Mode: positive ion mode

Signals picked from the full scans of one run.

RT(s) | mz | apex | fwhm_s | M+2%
273 | 207.137 | 2.2e2 | 4 | -
273 | 440.113 | 1.5e2 | 4 | -
274 | 933.272 | 2.5e2 | 4 | 19
274 | 492.147 | 1.4e2 | 4 | -
276 | 579.168 | 4.1e3 | 4 | 10
276 | 433.107 | 2.3e3 | 4 | -
276 | 434.117 | 6.6e2 | 4 | -
276 | 528.059 | 1.6e2 | 4 | 23
276 | 632.083 | 1.6e2 | 4 | -
276 | 674.116 | 1.5e2 | 4 | 19
280 | 503.191 | 1.3e2 | 3 | -
282 | 460.124 | 2.0e2 | 4 | -
287 | 436.179 | 1.4e2 | 4 | -
288 | 441.134 | 2.0e2 | 4 | -
288 | 441.138 | 1.7e2 | 4 | -
289 | 787.208 | 1.5e2 | 4 | -
293 | 512.206 | 3.0e2 | 4 | -
293 | 207.053 | 1.4e3 | 3 | -
293 | 1075.169 | 4.6e2 | 4 | 36
293 | 208.072 | 4.4e2 | 4 | -
293 | 735.087 | 4.4e2 | 5 | 29
293 | 1045.209 | 2.5e2 | 4 | 22
293 | 698.195 | 2.3e2 | 4 | -
293 | 325.056 | 1.6e2 | 7 | -
293 | 207.417 | 1.4e2 | 3 | -
293 | 392.041 | 1.4e2 | 5 | -
294 | 647.125 | 9.5e2 | 4 | 10
294 | 340.078 | 5.3e2 | 4 | -
294 | 341.084 | 2.9e2 | 3 | -
294 | 705.131 | 2.2e2 | 4 | -
294 | 175.039 | 2.0e2 | 4 | -
294 | 1074.160 | 1.9e2 | 4 | -
294 | 1416.261 | 1.3e2 | 3 | 30
294 | 225.077 | 1.4e2 | 5 | -
297 | 947.284 | 4.1e2 | 4 | 19
298 | 208.071 | 2.8e2 | 5 | -
298 | 379.047 | 1.3e2 | 3 | -
298 | 207.058 | 1.1e3 | 5 | -
298 | 358.113 | 3.8e2 | 3 | -
298 | 734.081 | 2.3e2 | 4 | -
